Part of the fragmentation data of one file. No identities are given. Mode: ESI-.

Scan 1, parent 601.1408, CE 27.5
[
78.9579 ... 55
96.9592 ... 33
96.9686 ... 100
601.1397 ... 7
]

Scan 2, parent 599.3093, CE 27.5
[
59.0127 ... 100
60.9919 ... 4
71.0127 ... 7
88.9870 ... 29
113.0236 ... 4
191.0558 ... 7
479.2661 ... 43
480.2692 ... 7
497.2761 ... 5
539.2878 ... 6
]

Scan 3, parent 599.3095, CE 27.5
[
59.0127 ... 100
71.0128 ... 4
159.1023 ... 5
479.2662 ... 36
480.2695 ... 6
497.2777 ... 4
539.2874 ... 9
]

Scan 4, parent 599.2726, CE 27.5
[
59.0126 ... 23
71.0127 ... 6
85.0284 ... 6
96.9590 ... 8
101.0233 ... 6
127.0758 ... 40
133.0287 ... 8
135.0444 ... 4
161.0239 ... 23
191.0558 ... 8
289.2186 ... 6
307.2285 ... 72
308.2328 ... 7
351.2183 ... 100
352.2218 ... 11
]

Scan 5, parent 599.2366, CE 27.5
[
72.9920 ... 23
119.0495 ... 100
120.0528 ... 5
159.1022 ... 11
163.0396 ... 73
439.1255 ... 17
457.1364 ... 18
599.2360 ... 36
]

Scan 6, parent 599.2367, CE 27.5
[
60.9920 ... 16
88.9871 ... 100
89.0234 ... 11
]

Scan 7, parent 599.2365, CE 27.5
[
59.0127 ... 100
69.0335 ... 12
71.0127 ... 60
72.9920 ... 8
78.9580 ... 29
85.0284 ... 15
87.0078 ... 11
89.0234 ... 72
93.0337 ... 37
96.9591 ... 18
96.9685 ... 20
97.0286 ... 12
101.0236 ... 25
111.0077 ... 12
113.0237 ... 23
119.0341 ... 30
119.0486 ... 10
141.0186 ... 10
143.0345 ... 8
145.0287 ... 7
161.0452 ... 9
162.0317 ... 23
163.0390 ... 9
166.0634 ... 8
173.0447 ... 8
177.0553 ... 18
179.0557 ... 38
191.0560 ... 31
195.0815 ... 16
201.0401 ... 56
243.0518 ... 8
249.0921 ... 23
261.0622 ... 75
293.0836 ... 14
311.0922 ... 14
397.1434 ... 29
]

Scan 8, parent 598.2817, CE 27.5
[
58.0286 ... 7
74.0236 ... 15
86.0236 ... 5
99.0554 ... 12
128.0346 ... 36
143.0456 ... 50
146.0453 ... 5
160.0068 ... 13
177.0332 ... 5
179.0460 ... 11
210.0885 ... 10
254.0786 ... 14
272.0894 ... 28
288.0664 ... 9
306.0772 ... 100
307.0802 ... 6
351.2187 ... 4
598.2814 ... 13
]

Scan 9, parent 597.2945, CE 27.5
[
59.0127 ... 100
71.0127 ... 8
85.0285 ... 5
101.0234 ... 6
113.0236 ... 5
117.0339 ... 7
119.0495 ... 10
133.0288 ... 19
135.0445 ... 20
145.0289 ... 18
161.0239 ... 46
163.0396 ... 9
179.0346 ... 25
393.1925 ... 5
405.1927 ... 7
459.2398 ... 13
477.2505 ... 16
537.2711 ... 8
553.1362 ... 15
]

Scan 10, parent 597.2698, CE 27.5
[
78.9579 ... 51
96.9687 ... 50
249.0901 ... 100
250.0934 ... 5
]

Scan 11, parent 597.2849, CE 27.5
[
59.0126 ... 14
71.0490 ... 8
78.9579 ... 43
83.0488 ... 5
85.0284 ... 5
96.9594 ... 7
96.9686 ... 34
97.0285 ... 20
109.0650 ... 9
121.0651 ... 35
123.0805 ... 8
127.0758 ... 5
213.1286 ... 6
233.0949 ... 45
257.1916 ... 7
259.1346 ... 15
283.1717 ... 5
301.1816 ... 24
319.1904 ... 7
327.1606 ... 10
345.1714 ... 100
346.1749 ... 13
363.1821 ... 92
364.1860 ... 13
553.2527 ... 4
]

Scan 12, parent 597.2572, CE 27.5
[
59.0126 ... 31
71.0127 ... 11
73.0284 ... 7
88.9872 ... 5
97.0285 ... 4
101.0234 ... 7
127.0756 ... 5
161.0238 ... 5
191.0710 ... 23
205.0868 ... 17
331.1922 ... 100
332.1949 ... 11
349.2029 ... 29
373.2027 ... 23
391.2130 ... 5
567.3333 ... 4
]

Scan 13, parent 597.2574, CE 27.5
[
59.0127 ... 10
73.0283 ... 4
119.0495 ... 5
127.0758 ... 7
145.0290 ... 9
163.0398 ... 5
191.0711 ... 22
205.0870 ... 16
331.1924 ... 100
332.1960 ... 11
349.2030 ... 24
553.2676 ... 6
]

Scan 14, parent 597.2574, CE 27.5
[
59.0126 ... 100
71.0127 ... 8
73.0283 ... 4
101.0236 ... 5
191.0561 ... 5
191.0718 ... 11
205.0869 ... 7
331.1922 ... 49
332.1956 ... 7
349.2026 ... 18
373.2029 ... 11
477.2493 ... 4
537.2693 ... 4
]

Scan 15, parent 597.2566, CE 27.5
[
59.0126 ... 100
71.0127 ... 39
73.0284 ... 57
83.0128 ... 16
89.0234 ... 8
97.0649 ... 25
101.0235 ... 48
113.0236 ... 14
131.0341 ... 4
143.0342 ... 4
149.0450 ... 7
161.0448 ... 12
331.1922 ... 18
349.2022 ... 8
]

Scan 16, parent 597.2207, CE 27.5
[
59.0126 ... 28
96.9591 ... 10
121.0652 ... 4
133.0288 ... 33
135.0446 ... 16
161.0239 ... 100
162.0276 ... 6
179.0346 ... 9
191.0560 ... 4
313.1818 ... 14
553.2298 ... 60
554.2325 ... 8
]

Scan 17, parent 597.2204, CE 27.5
[
59.0127 ... 100
71.0127 ... 13
73.0284 ... 5
85.0284 ... 5
89.0234 ... 4
101.0235 ... 9
113.0236 ... 11
133.0289 ... 31
135.0445 ... 13
161.0240 ... 79
179.0346 ... 8
333.2076 ... 10
477.2504 ... 12
495.2613 ... 9
537.2721 ... 10
553.2301 ... 46
554.2333 ... 7
]

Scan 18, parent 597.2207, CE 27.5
[
59.0126 ... 28
96.9591 ... 10
121.0652 ... 4
133.0288 ... 33
135.0446 ... 16
161.0239 ... 100
162.0276 ... 6
179.0346 ... 9
191.0560 ... 4
313.1818 ... 14
553.2298 ... 60
554.2325 ... 8
]

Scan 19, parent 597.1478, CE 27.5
[
71.0127 ... 4
91.0180 ... 4
108.0208 ... 53
109.0288 ... 18
123.0444 ... 13
152.0110 ... 100
153.0189 ... 22
163.0399 ... 5
167.0345 ... 22
429.1049 ... 17
447.1157 ... 8
597.1475 ... 99
]

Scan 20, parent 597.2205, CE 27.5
[
59.0126 ... 32
133.0288 ... 34
135.0445 ... 15
161.0239 ... 100
162.0274 ... 4
179.0346 ... 11
553.2304 ... 54
554.2335 ... 7
]

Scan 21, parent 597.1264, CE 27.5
[
59.0127 ... 82
71.0127 ... 8
85.0284 ... 5
87.0078 ... 13
93.0336 ... 5
96.9591 ... 12
117.0338 ... 30
119.0495 ... 56
129.0186 ... 7
143.0496 ... 44
145.0289 ... 100
146.0322 ... 5
161.0238 ... 4
161.0604 ... 6
163.0396 ... 47
187.0398 ... 14
191.0559 ... 9
201.0401 ... 8
219.0511 ... 4
333.2083 ... 5
365.0885 ... 38
477.2500 ... 10
537.2714 ... 4
553.1370 ... 15
]

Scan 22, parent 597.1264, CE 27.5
[
59.0127 ... 82
71.0127 ... 8
85.0284 ... 5
87.0078 ... 13
93.0336 ... 5
96.9591 ... 12
117.0338 ... 30
119.0495 ... 56
129.0186 ... 7
143.0496 ... 44
145.0289 ... 100
146.0322 ... 5
161.0238 ... 4
161.0604 ... 6
163.0396 ... 47
187.0398 ... 14
191.0559 ... 9
201.0401 ... 8
219.0511 ... 4
333.2083 ... 5
365.0885 ... 38
477.2500 ... 10
537.2714 ... 4
553.1370 ... 15
]

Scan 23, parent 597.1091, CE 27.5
[
78.9579 ... 100
96.9687 ... 22
259.0227 ... 15
597.1088 ... 50
]

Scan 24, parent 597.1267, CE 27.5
[
59.0127 ... 7
133.0288 ... 38
135.0446 ... 48
147.0445 ... 5
161.0240 ... 100
162.0276 ... 4
179.0348 ... 48
553.1365 ... 18
]

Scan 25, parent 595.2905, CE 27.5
[
78.9579 ... 56
96.9686 ... 9
152.9953 ... 100
171.0060 ... 5
279.2335 ... 7
433.2370 ... 25
595.2903 ... 22
]

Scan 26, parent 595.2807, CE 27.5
[
59.0126 ... 3
71.0127 ... 7
78.9849 ... 6
79.9563 ... 12
80.9641 ... 67
85.0284 ... 3
94.9799 ... 17
106.9800 ... 3
122.9749 ... 4
125.0237 ... 3
134.9751 ... 4
148.9907 ... 6
152.9858 ... 6
164.9857 ... 12
225.0075 ... 18
299.0462 ... 3
595.2804 ... 100
]

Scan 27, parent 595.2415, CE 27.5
[
59.0127 ... 26
61.9872 ... 20
70.8987 ... 5
71.0127 ... 14
71.0491 ... 11
72.9920 ... 5
73.0285 ... 6
75.0076 ... 8
85.0285 ... 7
87.0077 ... 6
89.0234 ... 5
93.0336 ... 20
97.0285 ... 10
101.0236 ... 9
111.0445 ... 6
119.0495 ... 7
123.0809 ... 38
134.0366 ... 4
135.0444 ... 5
145.0289 ... 6
161.0243 ... 4
163.0394 ... 9
173.0454 ... 24
187.0762 ... 6
189.0922 ... 6
191.0559 ... 41
191.0716 ... 15
205.0869 ... 18
286.0423 ... 5
287.1293 ... 5
329.1767 ... 100
330.1805 ... 13
337.0940 ... 5
347.1875 ... 31
371.1878 ... 16
389.1986 ... 7
]

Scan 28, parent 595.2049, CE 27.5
[
59.0127 ... 4
133.0289 ... 38
135.0445 ... 16
161.0239 ... 100
162.0274 ... 5
179.0346 ... 11
551.2147 ... 50
552.2182 ... 9
]

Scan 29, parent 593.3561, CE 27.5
[
57.0333 ... 5
59.0126 ... 100
61.9872 ... 8
71.0127 ... 49
73.0283 ... 15
79.9561 ... 15
80.9641 ... 42
83.0129 ... 6
85.0284 ... 23
87.0076 ... 7
89.0233 ... 8
93.0337 ... 5
94.9799 ... 8
96.9593 ... 4
99.0079 ... 5
101.0234 ... 19
113.0238 ... 16
122.9748 ... 4
125.0236 ... 7
143.0342 ... 5
161.0454 ... 6
164.9864 ... 8
171.1382 ... 4
191.0562 ... 5
225.0082 ... 14
235.1521 ... 14
245.1765 ... 5
343.2867 ... 4
345.3023 ... 23
471.3141 ... 9
489.3445 ... 71
490.3517 ... 13
507.3550 ... 53
508.3593 ... 6
549.3641 ... 6
]

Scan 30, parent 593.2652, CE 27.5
[
59.0126 ... 2
61.9872 ... 9
71.0127 ... 6
78.9848 ... 5
79.9563 ... 32
80.9641 ... 50
85.0284 ... 3
87.0076 ... 2
94.9798 ... 12
101.0235 ... 2
106.9798 ... 2
122.9750 ... 3
125.0236 ... 2
134.9750 ... 4
148.9908 ... 5
152.9857 ... 4
164.9858 ... 10
206.9967 ... 3
225.0076 ... 15
241.0028 ... 2
299.0444 ... 3
371.0665 ... 3
455.1605 ... 2
495.1917 ... 3
593.2646 ... 100
]

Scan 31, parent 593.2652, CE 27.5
[
55.0178 ... 3
59.0126 ... 6
71.0127 ... 9
78.9848 ... 5
79.9563 ... 23
80.9641 ... 56
85.0284 ... 17
87.0079 ... 2
94.9799 ... 13
101.0233 ... 3
106.9801 ... 2
111.0079 ... 9
122.9750 ... 4
125.0237 ... 5
134.9753 ... 4
148.9908 ... 4
152.9858 ... 6
161.0239 ... 3
164.9857 ... 10
206.9958 ... 3
225.0075 ... 16
299.0455 ... 4
301.2183 ... 5
387.2549 ... 12
431.2447 ... 38
432.2487 ... 5
593.2645 ... 100
]

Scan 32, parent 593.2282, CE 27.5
[
96.9591 ... 100
]

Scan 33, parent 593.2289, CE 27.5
[
96.9592 ... 100
98.9550 ... 4
162.0317 ... 7
177.0555 ... 8
191.0559 ... 5
533.2986 ... 4
]

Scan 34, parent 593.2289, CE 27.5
[
96.9592 ... 100
98.9550 ... 4
162.0317 ... 7
177.0555 ... 8
191.0559 ... 5
533.2986 ... 4
]

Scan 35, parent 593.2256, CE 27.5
[
59.0127 ... 7
133.0288 ... 35
135.0445 ... 13
161.0239 ... 100
162.0275 ... 5
179.0348 ... 8
455.2285 ... 5
549.2354 ... 60
550.2392 ... 10
]

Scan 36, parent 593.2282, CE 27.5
[
96.9591 ... 100
]

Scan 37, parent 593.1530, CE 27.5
[
59.0127 ... 4
71.0127 ... 6
85.0285 ... 5
108.0208 ... 47
109.0291 ... 9
119.0495 ... 16
145.0292 ... 6
152.0109 ... 100
153.0168 ... 6
163.0395 ... 17
191.0559 ... 9
429.1040 ... 12
447.1151 ... 50
448.1189 ... 5
549.2198 ... 6
593.1525 ... 77
]

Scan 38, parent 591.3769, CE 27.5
[
59.0127 ... 100
96.9592 ... 32
471.3340 ... 5
]

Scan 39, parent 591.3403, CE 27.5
[
59.0127 ... 100
71.0127 ... 30
73.0283 ... 6
75.0077 ... 15
78.9578 ... 8
83.0127 ... 6
85.0285 ... 27
87.0078 ... 7
89.0234 ... 7
93.0335 ... 5
96.9591 ... 8
99.0077 ... 5
101.0236 ... 12
113.0236 ... 25
119.0495 ... 4
143.0495 ... 4
145.0288 ... 7
160.0158 ... 4
173.0452 ... 6
191.0561 ... 10
193.0505 ... 4
209.1183 ... 4
452.1893 ... 7
487.3294 ... 54
488.3318 ... 8
505.3393 ... 16
531.2821 ... 4
547.2410 ... 53
548.2449 ... 11
]

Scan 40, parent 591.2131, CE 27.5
[
96.9592 ... 100
]

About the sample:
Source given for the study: Solidago canadensis
Acquired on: Q Exactive
Study: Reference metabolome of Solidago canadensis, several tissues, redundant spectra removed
